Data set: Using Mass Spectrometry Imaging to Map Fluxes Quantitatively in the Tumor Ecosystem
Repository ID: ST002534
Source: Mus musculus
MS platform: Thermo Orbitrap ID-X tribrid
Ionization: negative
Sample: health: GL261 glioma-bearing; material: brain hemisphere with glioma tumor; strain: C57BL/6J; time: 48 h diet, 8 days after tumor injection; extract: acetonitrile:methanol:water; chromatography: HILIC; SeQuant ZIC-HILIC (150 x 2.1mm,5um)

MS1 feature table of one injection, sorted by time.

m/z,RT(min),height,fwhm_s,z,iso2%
163.040,2.24,2.1e4,11,1,-
73.029,2.24,1.6e4,7,-,-
119.050,2.24,1.1e4,11,-,-
101.024,2.24,7.2e3,12,-,-
279.069,2.24,6.8e3,7,-,-
160.061,2.24,5.0e3,11,-,-
273.986,2.24,4.6e3,14,-,-
78.967,2.24,3.9e3,23,-,-
355.017,2.24,3.6e3,7,-,-
203.033,2.24,3.3e3,9,-,-
363.000,2.24,2.2e3,9,-,-
348.953,2.24,2.1e3,14,-,-
134.047,2.27,1.5e4,9,-,-
112.985,2.27,1.1e4,12,-,-
119.035,2.27,8.5e3,7,-,-
75.962,2.27,7.9e3,11,-,-
154.947,2.27,7.6e3,12,-,-
107.050,2.27,3.4e3,9,-,-
455.085,2.27,2.7e3,13,-,-
152.002,2.30,1.8e4,7,-,-
85.030,2.30,1.0e4,7,-,-
99.009,2.30,9.1e3,9,-,-
130.051,2.30,7.6e3,15,-,-
79.957,2.30,5.6e3,9,-,-
132.929,2.30,2.9e3,26,-,-
132.057,2.30,2.4e3,11,-,-
396.863,2.30,1.8e3,11,-,-
116.928,2.33,2.8e4,7,-,-
73.029,2.33,2.3e4,8,-,-
191.019,2.33,1.8e4,7,-,-
172.958,2.33,1.3e4,9,-,-
111.009,2.33,8.2e3,9,-,-
130.931,2.33,6.8e3,11,-,-
77.970,2.33,6.2e3,13,-,-
175.025,2.33,4.1e3,13,-,-
272.883,2.33,3.3e3,26,-,-
169.018,2.36,8.9e3,11,-,-
157.123,2.36,7.4e3,13,-,-
171.024,2.36,5.9e3,11,-,-
153.997,2.36,5.1e3,6,-,-
78.967,2.36,4.5e3,8,-,-
106.980,2.36,2.8e3,17,-,-
181.028,2.36,2.8e3,6,-,-
96.969,2.36,2.2e3,9,-,-
474.844,2.36,2.0e3,19,-,-
790.543,2.36,1.9e3,15,-,-
91.021,2.39,2.1e4,9,-,-
154.947,2.39,1.6e4,17,-,-
194.906,2.39,1.4e4,17,-,-
99.926,2.39,6.0e3,11,-,-
258.921,2.39,5.1e3,27,-,-
198.954,2.39,4.0e3,20,-,-
170.021,2.39,2.9e3,11,-,-
123.902,2.39,2.2e3,11,-,-
122.976,2.39,2.0e3,17,-,-
153.005,2.43,1.7e4,13,-,-
119.035,2.43,1.4e4,19,-,-
336.897,2.43,6.1e3,17,-,-
325.967,2.43,3.5e3,11,-,-
403.946,2.43,3.5e3,13,-,-
173.082,2.43,3.3e3,15,-,-
284.268,2.43,3.2e3,26,-,-
396.867,2.43,1.9e3,13,-,-
187.025,2.46,3.3e3,11,-,-
100.986,2.46,1.8e3,19,-,-
106.981,2.49,1.5e4,15,-,-
111.009,2.49,1.1e4,11,-,-
129.018,2.49,1.1e4,9,-,-
153.002,2.49,3.6e3,13,-,-
93.019,2.49,3.6e3,17,-,-
99.020,2.49,2.1e3,19,-,-
87.004,2.49,2.0e3,24,-,-
129.092,2.49,1.8e3,54,-,-
95.980,2.52,2.6e4,20,-,-
92.025,2.52,1.0e4,9,-,-
116.035,2.52,8.0e3,11,-,-
71.014,2.52,5.6e3,11,-,-
80.965,2.52,4.6e3,13,-,-
266.089,2.52,4.3e3,6,-,-
117.928,2.52,2.9e3,13,-,-
130.087,2.52,2.2e3,13,-,-
270.137,2.52,1.8e3,22,-,-
187.042,2.55,3.5e4,11,-,-
107.036,2.55,2.7e4,11,-,-
188.045,2.55,1.9e4,7,-,-
87.045,2.55,1.8e4,20,-,-
189.048,2.55,1.3e4,7,-,-
135.044,2.55,1.2e4,9,-,-
186.045,2.55,6.7e3,15,-,-
92.022,2.55,5.8e3,20,-,-
89.027,2.55,5.6e3,7,-,-
78.967,2.55,5.4e3,13,-,-
94.983,2.55,4.9e3,9,-,-
189.055,2.55,4.7e3,13,-,-
191.055,2.55,3.8e3,11,-,-
221.012,2.55,3.4e3,11,-,-
98.025,2.55,3.4e3,13,-,-
74.025,2.55,2.3e3,9,-,-
103.043,2.55,2.3e3,20,-,-
157.123,2.58,1.1e4,13,-,-
143.107,2.58,3.5e3,19,-,-
161.045,2.58,2.7e3,11,-,-
143.035,2.58,2.3e3,18,-,-
179.059,2.61,3.0e4,18,2,-
128.035,2.61,1.2e4,19,-,-
108.040,2.61,9.0e3,7,-,-
99.926,2.61,6.3e3,13,-,-
535.194,2.61,4.4e3,9,-,-
326.110,2.61,4.4e3,20,-,-
133.050,2.61,4.2e3,9,-,-
99.020,2.61,3.4e3,15,-,-
132.029,2.61,3.1e3,67,-,-
544.219,2.61,2.7e3,11,-,-
722.354,2.61,2.5e3,33,-,-
149.056,2.61,2.4e3,13,-,-
293.088,2.61,2.2e3,18,-,-
110.046,2.61,2.1e3,16,-,-
314.128,2.61,2.0e3,13,-,-
148.052,2.61,1.9e3,16,-,-
266.090,2.64,2.1e4,15,1,16
92.025,2.64,1.9e4,13,1,7
538.205,2.64,1.5e4,9,-,-
533.188,2.64,1.2e4,11,1,-
271.106,2.64,1.1e4,15,1,28
448.041,2.64,6.4e3,18,1,24
155.009,2.64,6.1e3,7,-,-
536.199,2.64,5.9e3,9,-,-
540.212,2.64,5.8e3,13,-,-
101.061,2.64,5.7e3,13,-,-
537.201,2.64,5.1e3,13,-,-
541.216,2.64,4.8e3,15,-,-
199.025,2.64,4.7e3,15,-,-
543.222,2.64,4.5e3,13,-,-
83.014,2.64,4.1e3,30,-,-
155.001,2.64,3.9e3,17,-,-
93.019,2.64,3.8e3,13,-,-
109.043,2.64,3.8e3,13,-,-
544.226,2.64,3.5e3,7,-,-
329.085,2.64,3.3e3,15,-,-
404.034,2.64,3.1e3,15,-,-
315.105,2.64,3.0e3,11,-,-
115.076,2.64,2.9e3,33,-,-
157.016,2.64,2.8e3,5,-,-
129.056,2.64,2.8e3,16,-,-
316.108,2.64,2.6e3,11,-,-
541.173,2.64,2.4e3,11,-,-
292.085,2.64,2.3e3,15,-,-
311.169,2.64,2.1e3,28,-,-
332.131,2.64,2.1e3,13,-,-
319.118,2.64,2.0e3,15,-,-
314.127,2.64,1.9e3,24,-,-
546.231,2.64,1.8e3,7,-,-
116.035,2.67,1.4e4,13,1,21
312.095,2.67,1.2e4,15,1,23
539.208,2.67,9.8e3,9,-,-
326.111,2.67,7.4e3,16,1,20
173.496,2.67,7.3e3,20,-,-
540.207,2.67,6.3e3,11,-,-
317.111,2.67,6.0e3,16,-,-
288.072,2.67,5.8e3,15,1,-
133.051,2.67,4.8e3,11,-,-
542.219,2.67,4.8e3,11,-,-
541.210,2.67,4.4e3,11,-,-
536.196,2.67,4.0e3,16,-,-
270.103,2.67,3.5e3,15,-,-
543.216,2.67,3.5e3,11,-,-
171.066,2.67,3.3e3,22,-,-
318.115,2.67,3.3e3,11,-,-
171.139,2.67,3.2e3,20,-,-
134.041,2.67,2.9e3,16,-,-
331.127,2.67,2.9e3,11,-,-
269.100,2.67,2.9e3,15,-,-
138.054,2.67,2.5e3,15,-,-
302.066,2.67,2.2e3,13,-,-
453.059,2.67,2.1e3,24,-,-
526.021,2.67,2.0e3,16,1,-
78.959,2.70,6.4e3,13,-,-
99.926,2.70,5.6e3,9,-,-
129.038,2.70,5.4e3,16,-,-
161.009,2.70,4.9e3,13,-,-
79.030,2.70,3.6e3,17,-,-
294.993,2.70,2.5e3,20,-,-
171.102,2.70,2.2e3,35,-,-
155.010,2.73,1.9e4,11,-,-
75.962,2.73,1.8e4,62,-,-
156.013,2.73,1.5e4,13,-,-
201.112,2.73,1.1e4,15,-,-
157.016,2.73,7.5e3,9,-,-
75.009,2.73,6.4e3,18,-,-
175.025,2.73,3.9e3,16,-,-
357.090,2.73,3.5e3,9,-,-
143.107,2.73,3.0e3,9,-,-
96.970,2.73,2.6e3,24,-,-
138.019,2.73,2.4e3,26,-,-
154.947,2.76,1.8e4,36,-,-
130.042,2.76,1.3e4,9,-,-
146.046,2.76,1.0e4,15,-,-
77.970,2.76,1.0e4,60,-,-
157.123,2.76,9.9e3,19,-,-
71.014,2.76,9.9e3,15,-,-
131.045,2.76,7.7e3,7,-,-
372.971,2.76,7.4e3,20,1,-
197.040,2.76,6.8e3,18,-,-
121.029,2.76,5.5e3,33,-,-
147.030,2.76,5.3e3,24,-,-
158.020,2.76,4.1e3,9,-,-
133.051,2.76,4.1e3,9,-,-
131.035,2.76,4.0e3,13,-,-
357.089,2.76,2.9e3,15,-,-
194.030,2.76,2.6e3,36,-,-
143.035,2.76,2.5e3,13,-,-
371.973,2.76,2.2e3,17,-,-
151.040,2.76,2.1e3,11,-,-
116.928,2.79,3.5e4,28,-,-
129.038,2.79,2.6e4,7,-,-
96.977,2.79,2.0e4,71,-,-
132.048,2.79,6.0e3,7,-,-
123.902,2.79,4.2e3,50,-,-
115.040,2.79,3.1e3,31,-,-
102.056,2.79,2.9e3,37,-,-
116.025,2.79,2.6e3,16,-,-
100.053,2.82,3.9e4,7,-,-
130.042,2.82,2.4e4,6,-,-
117.929,2.82,3.7e3,22,-,-
112.051,2.86,3.9e4,15,1,3
103.039,2.86,3.4e4,11,-,-
131.045,2.86,1.6e4,8,-,-
132.929,2.86,3.0e3,13,-,-
81.953,2.86,2.2e3,19,-,-
172.958,2.89,2.0e4,28,-,-
132.049,2.89,1.1e4,17,-,-
91.040,2.89,1.0e4,8,-,-
106.981,2.89,1.0e4,15,-,-
134.036,2.89,1.0e4,19,-,-
139.113,2.89,8.9e3,15,-,-
317.019,2.89,6.7e3,17,1,-
78.959,2.89,5.9e3,13,-,-
92.022,2.89,5.8e3,30,-,-
173.494,2.89,5.2e3,17,-,-
100.555,2.89,5.0e3,13,-,-
131.035,2.89,4.7e3,21,-,-
376.934,2.89,4.1e3,11,-,-
99.020,2.89,2.6e3,11,-,-
169.098,2.89,2.5e3,49,-,-
306.942,2.89,2.5e3,17,-,-
136.007,2.89,2.3e3,19,-,-
474.845,2.89,2.3e3,28,-,-
450.949,2.89,1.9e3,22,-,-
632.167,2.89,1.9e3,20,-,-
93.973,2.89,1.8e3,71,-,-
194.940,2.89,1.8e3,35,-,-
95.980,2.92,3.2e4,25,-,-
124.990,2.92,2.8e4,15,1,38
298.957,2.92,9.2e3,11,-,-
94.050,2.92,6.6e3,11,-,-
130.022,2.92,5.8e3,17,-,-
171.066,2.92,5.5e3,15,-,-
88.040,2.92,5.1e3,11,-,-
258.921,2.92,4.3e3,39,-,-
116.025,2.92,2.3e3,28,-,-
144.030,2.92,2.1e3,9,-,-
155.947,2.92,1.9e3,28,-,-
116.071,2.92,1.8e3,19,-,-
142.998,2.95,2.3e3,28,-,-
91.040,2.98,2.2e4,11,1,13
131.045,2.98,1.8e4,13,-,-
71.014,2.98,1.4e4,34,-,-
133.052,2.98,8.3e3,21,-,-
143.035,2.98,7.7e3,11,-,-
100.052,2.98,4.5e3,10,-,-
93.019,2.98,4.1e3,10,-,-
117.929,2.98,3.9e3,23,-,-
235.954,2.98,3.8e3,35,-,-
376.935,2.98,2.6e3,10,-,-
115.076,2.98,2.3e3,129,-,-
328.045,2.98,2.0e3,25,-,-
194.906,3.01,2.0e4,32,-,-
113.026,3.01,7.9e3,8,-,-
75.008,3.01,6.4e3,8,-,-
87.009,3.01,6.1e3,10,-,-
171.139,3.01,3.3e3,100,-,-
74.024,3.01,3.1e3,26,-,-
129.055,3.01,2.3e3,10,-,-
95.979,3.05,4.0e3,19,-,-
119.035,3.08,8.2e3,13,1,-
101.061,3.08,5.1e3,83,-,-
251.079,3.08,4.5e3,11,-,-
99.045,3.08,3.5e3,17,-,-
102.056,3.08,3.1e3,13,-,-
79.030,3.08,2.9e3,11,-,-
191.086,3.08,2.0e3,10,-,-
144.030,3.08,1.8e3,15,-,-
171.066,3.11,3.7e4,10,-,-
219.015,3.11,1.9e4,68,1,-
143.035,3.11,1.9e4,11,1,-
101.024,3.11,1.6e4,58,-,-
134.036,3.11,9.7e3,26,-,-
148.052,3.11,8.4e3,10,-,-
99.926,3.11,7.5e3,34,-,-
189.077,3.11,5.1e3,13,-,-
306.058,3.11,5.0e3,17,1,18
272.883,3.11,3.9e3,47,-,-
143.108,3.11,3.7e3,86,-,-
98.025,3.11,3.5e3,45,-,-
99.020,3.11,3.2e3,41,-,-
131.026,3.11,3.0e3,26,-,-
132.929,3.11,2.8e3,34,-,-
195.906,3.11,2.8e3,23,-,-
190.082,3.11,2.6e3,6,-,-
176.056,3.11,2.5e3,19,-,-
188.075,3.11,2.3e3,8,-,-
425.012,3.11,2.2e3,19,-,-
369.062,3.11,2.1e3,10,-,-
226.083,3.11,2.0e3,13,-,-
154.087,3.11,1.9e3,104,-,-
255.228,3.11,1.8e3,10,-,-
130.931,3.14,6.2e3,62,-,-
87.009,3.14,6.0e3,7,-,-
173.496,3.14,5.4e3,32,-,-
140.986,3.14,5.2e3,30,-,-
138.041,3.14,4.3e3,6,-,-
312.079,3.14,2.8e3,15,-,-
313.082,3.14,2.1e3,11,-,-
309.069,3.14,2.0e3,13,-,-
151.062,3.14,2.0e3,13,-,-
177.060,3.14,1.9e3,11,-,-
125.900,3.14,1.8e3,47,-,-
314.085,3.14,1.8e3,15,-,-
311.075,3.14,1.8e3,17,-,-
127.076,3.17,2.8e4,8,1,-
251.089,3.17,1.6e4,17,-,-
250.086,3.17,1.4e4,17,-,-
247.076,3.17,1.2e4,17,-,-
252.093,3.17,9.7e3,17,-,-
78.919,3.17,5.2e3,7,-,-
150.056,3.17,2.2e3,20,-,-
146.046,3.20,3.8e4,11,-,-
248.079,3.20,1.8e4,17,-,-
249.083,3.20,1.8e4,17,-,-
246.073,3.20,1.4e4,17,-,-
76.012,3.20,5.6e3,17,-,-
110.025,3.20,3.8e3,13,-,-
150.059,3.20,3.5e3,15,-,-
496.165,3.20,3.0e3,9,-,-
256.960,3.20,2.8e3,13,-,-
493.150,3.20,2.3e3,13,-,-
494.158,3.20,2.0e3,7,-,-
487.134,3.20,1.8e3,9,-,-
189.041,3.23,9.8e3,13,1,-
72.993,3.23,3.9e3,13,-,-
159.011,3.23,3.6e3,11,-,-
218.031,3.23,3.4e3,9,-,-
289.068,3.23,2.9e3,17,-,-
294.994,3.23,2.4e3,34,-,-
379.101,3.23,2.2e3,13,-,-
495.162,3.23,2.0e3,13,-,-
466.170,3.23,2.0e3,13,1,-
217.083,3.27,3.6e4,15,-,-
112.985,3.27,3.1e4,153,-,-
221.097,3.27,2.6e4,17,-,-
80.916,3.27,2.5e4,6,-,-
222.100,3.27,1.9e4,15,-,-
148.053,3.27,1.7e4,13,-,-
147.049,3.27,1.4e4,13,-,-
190.083,3.27,9.6e3,7,-,-
140.919,3.27,8.4e3,5,-,-
142.917,3.27,8.2e3,5,-,-
103.039,3.27,6.9e3,13,-,-
78.959,3.27,6.9e3,19,-,-
102.020,3.27,6.6e3,21,-,-
87.009,3.27,6.5e3,22,-,-
73.029,3.27,5.7e3,30,-,-
127.075,3.27,5.1e3,9,-,-
171.063,3.27,4.9e3,11,-,-
224.107,3.27,4.3e3,15,-,-
455.087,3.27,3.9e3,49,-,-
237.092,3.27,3.5e3,9,-,-
74.991,3.27,3.5e3,17,-,-
140.048,3.27,3.0e3,13,-,-
129.056,3.27,2.9e3,60,-,-
77.015,3.27,2.6e3,11,-,-
82.030,3.27,2.3e3,38,-,-
322.115,3.27,2.0e3,17,-,-
77.013,3.27,1.9e3,7,-,-
138.041,3.30,4.0e4,9,-,-
83.025,3.30,1.5e4,105,-,-
139.045,3.30,1.3e4,13,-,-
188.076,3.30,1.3e4,7,-,-
149.056,3.30,1.2e4,17,-,-
187.072,3.30,1.1e4,7,-,-
147.030,3.30,9.9e3,17,-,-
165.019,3.30,9.7e3,11,-,-
223.103,3.30,9.6e3,17,-,-
121.029,3.30,6.4e3,32,-,-
103.015,3.30,5.5e3,11,-,-
151.063,3.30,4.6e3,9,-,-
328.006,3.30,3.6e3,11,-,-
425.015,3.30,3.4e3,15,-,-
455.084,3.30,3.3e3,22,-,-
225.055,3.30,3.3e3,11,-,-
